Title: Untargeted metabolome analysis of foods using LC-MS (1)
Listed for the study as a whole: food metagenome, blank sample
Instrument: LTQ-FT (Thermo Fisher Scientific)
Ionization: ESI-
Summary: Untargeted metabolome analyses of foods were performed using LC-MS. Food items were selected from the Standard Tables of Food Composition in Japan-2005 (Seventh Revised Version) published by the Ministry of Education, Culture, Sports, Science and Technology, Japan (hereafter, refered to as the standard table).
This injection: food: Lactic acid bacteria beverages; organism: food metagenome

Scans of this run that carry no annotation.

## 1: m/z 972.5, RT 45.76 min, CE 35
| m/z | rel. int. |
|---|---|
| 406.3 | 46 |
| 437.4 | 179 |
| 438.4 | 242 |
| 439.3 | 50 |
| 455.3 | 60 |
| 456.4 | 59 |
| 566.4 | 43 |
| 567.5 | 53 |
| 584.5 | 49 |
| 746.7 | 40 |
| 747.5 | 93 |
| 797.8 | 75 |
| 798.6 | 259 |
| 799.6 | 77 |
| 841.8 | 249 |
| 842.5 | 999 |
| 843.6 | 350 |
| 911.5 | 62 |
| 955.5 | 155 |
| 956.6 | 80 |

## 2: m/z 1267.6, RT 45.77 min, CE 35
| m/z | rel. int. |
|---|---|
| 1005.5 | 178 |
| 1006.6 | 41 |
| 1022.5 | 162 |
| 1023.6 | 71 |
| 1039.4 | 51 |
| 1040.5 | 43 |
| 1249.5 | 999 |
| 1250.5 | 99 |

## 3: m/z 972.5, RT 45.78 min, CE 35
| m/z | rel. int. |
|---|---|
| 406.3 | 41 |
| 437.3 | 250 |
| 455.4 | 65 |
| 566.4 | 44 |
| 583.4 | 51 |
| 746.4 | 82 |
| 797.5 | 240 |
| 841.5 | 999 |
| 910.6 | 42 |
| 954.6 | 123 |

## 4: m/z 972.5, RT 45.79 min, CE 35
| m/z | rel. int. |
|---|---|
| 326.3 | 42 |
| 437.3 | 374 |
| 438.4 | 52 |
| 455.3 | 90 |
| 566.4 | 66 |
| 583.4 | 59 |
| 746.5 | 96 |
| 797.5 | 259 |
| 798.5 | 112 |
| 841.5 | 999 |
| 842.5 | 406 |
| 954.5 | 114 |
| 955.6 | 79 |

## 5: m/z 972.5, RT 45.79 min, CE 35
| m/z | rel. int. |
|---|---|
| 437.3 | 215 |
| 438.4 | 206 |
| 455.3 | 57 |
| 456.3 | 43 |
| 566.3 | 61 |
| 567.3 | 47 |
| 746.4 | 40 |
| 747.5 | 126 |
| 797.6 | 51 |
| 798.6 | 299 |
| 799.6 | 84 |
| 841.7 | 253 |
| 842.6 | 999 |
| 843.5 | 294 |
| 911.6 | 61 |
| 955.5 | 164 |
| 956.6 | 61 |

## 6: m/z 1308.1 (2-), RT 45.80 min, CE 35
| m/z | rel. int. |
|---|---|
| 927.4 | 63 |
| 1170.4 | 159 |
| 1193.1 | 48 |
| 1197.5 | 135 |
| 1198.2 | 43 |
| 1200.0 | 78 |
| 1206.1 | 156 |
| 1206.8 | 50 |
| 1215.1 | 906 |
| 1215.7 | 240 |
| 1224.2 | 999 |
| 1275.3 | 85 |
| 1277.1 | 74 |
| 1281.0 | 67 |
| 1284.2 | 162 |
| 1290.1 | 679 |
| 1409.6 | 72 |
| 1427.7 | 54 |
| 1688.6 | 52 |

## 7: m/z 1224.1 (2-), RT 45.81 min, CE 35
| m/z | rel. int. |
|---|---|
| 759.4 | 67 |
| 997.2 | 84 |
| 1046.0 | 45 |
| 1170.5 | 173 |
| 1171.5 | 58 |
| 1184.4 | 58 |
| 1191.2 | 82 |
| 1193.3 | 366 |
| 1197.3 | 105 |
| 1200.2 | 304 |
| 1206.2 | 999 |
| 1241.5 | 88 |
| 1259.6 | 97 |
| 1670.6 | 89 |

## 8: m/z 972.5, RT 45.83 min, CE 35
| m/z | rel. int. |
|---|---|
| 437.3 | 213 |
| 438.3 | 165 |
| 455.4 | 40 |
| 456.4 | 48 |
| 567.4 | 44 |
| 747.5 | 87 |
| 797.6 | 50 |
| 798.6 | 280 |
| 799.7 | 51 |
| 841.5 | 157 |
| 842.5 | 999 |
| 843.5 | 261 |
| 911.6 | 51 |
| 955.5 | 148 |
| 956.6 | 57 |

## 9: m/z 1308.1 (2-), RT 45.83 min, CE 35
| m/z | rel. int. |
|---|---|
| 927.5 | 44 |
| 1170.5 | 112 |
| 1197.6 | 183 |
| 1200.1 | 96 |
| 1206.3 | 189 |
| 1215.2 | 999 |
| 1224.2 | 585 |
| 1268.1 | 44 |
| 1277.3 | 108 |
| 1281.2 | 46 |
| 1284.2 | 186 |
| 1290.1 | 418 |
| 1290.8 | 63 |
| 1409.6 | 57 |

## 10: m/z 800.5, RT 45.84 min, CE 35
| m/z | rel. int. |
|---|---|
| 227.2 | 79 |
| 437.3 | 999 |
| 476.5 | 42 |
| 528.5 | 154 |
| 550.5 | 147 |
| 572.5 | 173 |
| 687.4 | 107 |
| 738.6 | 46 |

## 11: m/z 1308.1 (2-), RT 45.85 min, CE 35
| m/z | rel. int. |
|---|---|
| 1170.5 | 79 |
| 1197.8 | 170 |
| 1200.4 | 54 |
| 1206.3 | 139 |
| 1215.3 | 999 |
| 1224.3 | 480 |
| 1277.3 | 74 |
| 1281.4 | 41 |
| 1284.4 | 143 |
| 1290.3 | 425 |
| 1409.6 | 41 |

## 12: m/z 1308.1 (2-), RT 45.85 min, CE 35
| m/z | rel. int. |
|---|---|
| 1170.5 | 142 |
| 1188.6 | 45 |
| 1193.3 | 40 |
| 1197.5 | 151 |
| 1200.0 | 69 |
| 1206.3 | 172 |
| 1209.1 | 67 |
| 1215.1 | 999 |
| 1224.1 | 627 |
| 1277.1 | 121 |
| 1281.1 | 60 |
| 1284.0 | 172 |
| 1290.0 | 536 |
| 1409.6 | 65 |
| 1427.7 | 48 |
| 1670.8 | 40 |
| 1979.1 | 214 |

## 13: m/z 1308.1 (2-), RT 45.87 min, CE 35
| m/z | rel. int. |
|---|---|
| 927.5 | 42 |
| 1170.4 | 94 |
| 1197.5 | 137 |
| 1200.1 | 46 |
| 1206.1 | 138 |
| 1215.1 | 999 |
| 1224.2 | 356 |
| 1277.1 | 76 |
| 1281.1 | 43 |
| 1284.1 | 131 |
| 1290.1 | 391 |
| 1290.7 | 52 |
| 1409.6 | 58 |
| 1940.5 | 108 |
| 1995.9 | 50 |

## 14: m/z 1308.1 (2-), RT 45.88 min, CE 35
| m/z | rel. int. |
|---|---|
| 1170.5 | 90 |
| 1197.8 | 139 |
| 1200.4 | 51 |
| 1206.0 | 66 |
| 1206.7 | 95 |
| 1215.3 | 999 |
| 1224.3 | 441 |
| 1277.4 | 73 |
| 1281.4 | 41 |
| 1284.4 | 133 |
| 1290.4 | 416 |
| 1409.6 | 42 |

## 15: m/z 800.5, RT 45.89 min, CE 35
| m/z | rel. int. |
|---|---|
| 227.2 | 48 |
| 437.3 | 999 |
| 528.4 | 183 |
| 550.5 | 181 |
| 572.4 | 140 |
| 687.5 | 107 |
| 760.9 | 45 |
| 782.5 | 46 |

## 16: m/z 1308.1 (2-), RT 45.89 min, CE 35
| m/z | rel. int. |
|---|---|
| 1170.6 | 157 |
| 1197.5 | 132 |
| 1200.0 | 100 |
| 1206.1 | 226 |
| 1215.1 | 999 |
| 1224.1 | 506 |
| 1275.2 | 51 |
| 1277.1 | 116 |
| 1281.1 | 95 |
| 1284.2 | 150 |
| 1290.1 | 441 |
| 1409.6 | 67 |
| 1427.6 | 59 |
| 1670.6 | 43 |
| 1922.8 | 78 |

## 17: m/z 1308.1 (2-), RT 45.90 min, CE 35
| m/z | rel. int. |
|---|---|
| 1170.5 | 44 |
| 1171.5 | 47 |
| 1198.0 | 99 |
| 1200.7 | 44 |
| 1206.7 | 124 |
| 1215.7 | 999 |
| 1224.7 | 379 |
| 1277.7 | 69 |
| 1281.9 | 50 |
| 1284.6 | 75 |
| 1290.8 | 461 |

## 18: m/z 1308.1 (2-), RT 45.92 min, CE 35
| m/z | rel. int. |
|---|---|
| 1170.5 | 56 |
| 1171.4 | 45 |
| 1198.0 | 128 |
| 1200.5 | 48 |
| 1206.5 | 141 |
| 1215.5 | 999 |
| 1224.5 | 428 |
| 1277.5 | 96 |
| 1281.6 | 53 |
| 1284.5 | 122 |
| 1290.6 | 443 |

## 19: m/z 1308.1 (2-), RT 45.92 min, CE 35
| m/z | rel. int. |
|---|---|
| 1170.5 | 121 |
| 1197.7 | 170 |
| 1200.1 | 55 |
| 1206.1 | 123 |
| 1215.1 | 999 |
| 1224.2 | 582 |
| 1275.2 | 51 |
| 1277.2 | 68 |
| 1284.0 | 158 |
| 1290.1 | 435 |
| 1409.7 | 61 |
| 1670.5 | 53 |

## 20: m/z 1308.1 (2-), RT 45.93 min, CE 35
| m/z | rel. int. |
|---|---|
| 1170.5 | 60 |
| 1171.6 | 53 |
| 1198.1 | 126 |
| 1198.7 | 47 |
| 1200.6 | 56 |
| 1206.8 | 169 |
| 1215.6 | 999 |
| 1216.2 | 199 |
| 1224.7 | 487 |
| 1277.8 | 99 |
| 1281.8 | 52 |
| 1284.8 | 164 |
| 1290.7 | 529 |

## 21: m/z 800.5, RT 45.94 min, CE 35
| m/z | rel. int. |
|---|---|
| 227.2 | 84 |
| 437.3 | 999 |
| 476.5 | 46 |
| 528.5 | 175 |
| 550.5 | 176 |
| 572.5 | 129 |
| 590.6 | 43 |
| 687.5 | 77 |
| 738.6 | 45 |

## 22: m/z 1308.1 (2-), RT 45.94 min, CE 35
| m/z | rel. int. |
|---|---|
| 1198.4 | 123 |
| 1207.2 | 138 |
| 1216.1 | 999 |
| 1224.7 | 68 |
| 1225.3 | 386 |
| 1278.2 | 74 |
| 1285.2 | 128 |
| 1291.2 | 463 |

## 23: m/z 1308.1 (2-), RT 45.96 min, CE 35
| m/z | rel. int. |
|---|---|
| 1170.7 | 61 |
| 1198.3 | 118 |
| 1200.7 | 47 |
| 1206.9 | 143 |
| 1215.8 | 999 |
| 1224.8 | 473 |
| 1278.1 | 50 |
| 1281.8 | 45 |
| 1284.6 | 42 |
| 1285.2 | 95 |
| 1290.9 | 388 |

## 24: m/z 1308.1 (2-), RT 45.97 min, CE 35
| m/z | rel. int. |
|---|---|
| 1171.6 | 49 |
| 1198.8 | 134 |
| 1201.1 | 45 |
| 1207.0 | 99 |
| 1216.1 | 999 |
| 1225.1 | 394 |
| 1276.1 | 41 |
| 1278.1 | 86 |
| 1282.1 | 52 |
| 1285.2 | 131 |
| 1291.2 | 437 |

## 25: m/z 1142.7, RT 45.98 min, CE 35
| m/z | rel. int. |
|---|---|
| 800.7 | 168 |
| 880.5 | 340 |
| 897.6 | 595 |
| 911.6 | 43 |
| 914.6 | 130 |
| 1106.6 | 799 |
| 1107.5 | 45 |
| 1124.6 | 999 |
| 1125.6 | 67 |

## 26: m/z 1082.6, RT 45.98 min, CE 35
| m/z | rel. int. |
|---|---|
| 1038.6 | 999 |

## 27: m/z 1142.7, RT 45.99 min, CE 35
| m/z | rel. int. |
|---|---|
| 800.6 | 158 |
| 801.6 | 88 |
| 880.5 | 282 |
| 881.6 | 124 |
| 897.6 | 510 |
| 898.7 | 247 |
| 914.6 | 124 |
| 915.7 | 44 |
| 1106.6 | 705 |
| 1107.6 | 475 |
| 1124.6 | 999 |
| 1125.6 | 583 |
| 1126.6 | 48 |

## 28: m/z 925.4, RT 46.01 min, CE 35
| m/z | rel. int. |
|---|---|
| 277.1 | 109 |
| 431.3 | 49 |
| 537.3 | 903 |
| 629.4 | 45 |
| 647.5 | 143 |
| 650.4 | 139 |
| 797.5 | 53 |
| 819.6 | 138 |
| 907.5 | 999 |
| 908.5 | 345 |

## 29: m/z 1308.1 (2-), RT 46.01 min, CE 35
| m/z | rel. int. |
|---|---|
| 1198.5 | 112 |
| 1201.0 | 46 |
| 1207.0 | 80 |
| 1207.7 | 59 |
| 1216.2 | 999 |
| 1225.0 | 339 |
| 1225.7 | 129 |
| 1278.3 | 77 |
| 1285.3 | 121 |
| 1291.2 | 471 |

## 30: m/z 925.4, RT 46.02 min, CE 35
| m/z | rel. int. |
|---|---|
| 277.2 | 112 |
| 387.3 | 53 |
| 431.3 | 54 |
| 537.3 | 999 |
| 538.4 | 230 |
| 647.4 | 171 |
| 648.5 | 49 |
| 650.4 | 136 |
| 651.4 | 53 |
| 797.5 | 54 |
| 819.5 | 133 |
| 820.6 | 58 |
| 907.5 | 961 |
| 908.5 | 822 |
| 909.6 | 167 |

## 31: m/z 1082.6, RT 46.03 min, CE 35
| m/z | rel. int. |
|---|---|
| 1038.6 | 999 |

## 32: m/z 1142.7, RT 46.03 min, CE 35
| m/z | rel. int. |
|---|---|
| 800.6 | 168 |
| 880.5 | 325 |
| 897.0 | 54 |
| 897.7 | 520 |
| 914.6 | 121 |
| 1025.6 | 46 |
| 1106.6 | 868 |
| 1107.5 | 56 |
| 1124.7 | 999 |
| 1125.6 | 78 |

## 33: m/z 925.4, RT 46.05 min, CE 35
| m/z | rel. int. |
|---|---|
| 277.2 | 90 |
| 537.3 | 830 |
| 647.3 | 145 |
| 650.4 | 135 |
| 797.5 | 72 |
| 819.6 | 134 |
| 907.4 | 999 |
| 908.5 | 381 |

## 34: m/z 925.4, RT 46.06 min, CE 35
| m/z | rel. int. |
|---|---|
| 277.2 | 108 |
| 387.3 | 58 |
| 431.3 | 55 |
| 537.4 | 999 |
| 538.4 | 234 |
| 647.4 | 166 |
| 648.4 | 56 |
| 650.4 | 169 |
| 651.5 | 44 |
| 797.5 | 75 |
| 819.5 | 135 |
| 820.5 | 66 |
| 907.5 | 948 |
| 908.5 | 837 |
| 909.4 | 191 |

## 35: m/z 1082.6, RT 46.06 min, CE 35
| m/z | rel. int. |
|---|---|
| 1038.6 | 999 |

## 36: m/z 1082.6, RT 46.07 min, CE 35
| m/z | rel. int. |
|---|---|
| 1038.6 | 649 |
| 1039.6 | 999 |

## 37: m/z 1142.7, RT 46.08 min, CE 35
| m/z | rel. int. |
|---|---|
| 800.6 | 149 |
| 879.9 | 41 |
| 880.7 | 313 |
| 897.6 | 601 |
| 914.7 | 123 |
| 1106.6 | 866 |
| 1107.6 | 60 |
| 1124.7 | 999 |
| 1125.6 | 106 |

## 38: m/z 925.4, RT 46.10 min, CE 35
| m/z | rel. int. |
|---|---|
| 277.2 | 97 |
| 431.4 | 47 |
| 537.3 | 776 |
| 647.5 | 147 |
| 650.4 | 142 |
| 797.6 | 64 |
| 819.5 | 116 |
| 907.5 | 999 |
| 908.4 | 357 |

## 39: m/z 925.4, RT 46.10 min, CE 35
| m/z | rel. int. |
|---|---|
| 277.2 | 120 |
| 387.4 | 54 |
| 431.3 | 50 |
| 537.3 | 999 |
| 538.4 | 251 |
| 647.5 | 150 |
| 648.5 | 62 |
| 650.4 | 154 |
| 651.5 | 57 |
| 797.5 | 82 |
| 819.5 | 115 |
| 820.6 | 61 |
| 907.5 | 944 |
| 908.5 | 836 |
| 909.5 | 189 |

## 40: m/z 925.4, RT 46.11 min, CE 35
| m/z | rel. int. |
|---|---|
| 277.3 | 76 |
| 278.2 | 46 |
| 431.3 | 55 |
| 537.3 | 462 |
| 538.4 | 688 |
| 539.4 | 168 |
| 648.5 | 140 |
| 649.5 | 44 |
| 650.4 | 62 |
| 651.4 | 144 |
| 798.5 | 78 |
| 819.9 | 51 |
| 820.6 | 77 |
| 821.6 | 77 |
| 908.5 | 999 |
| 909.5 | 994 |
| 910.5 | 225 |
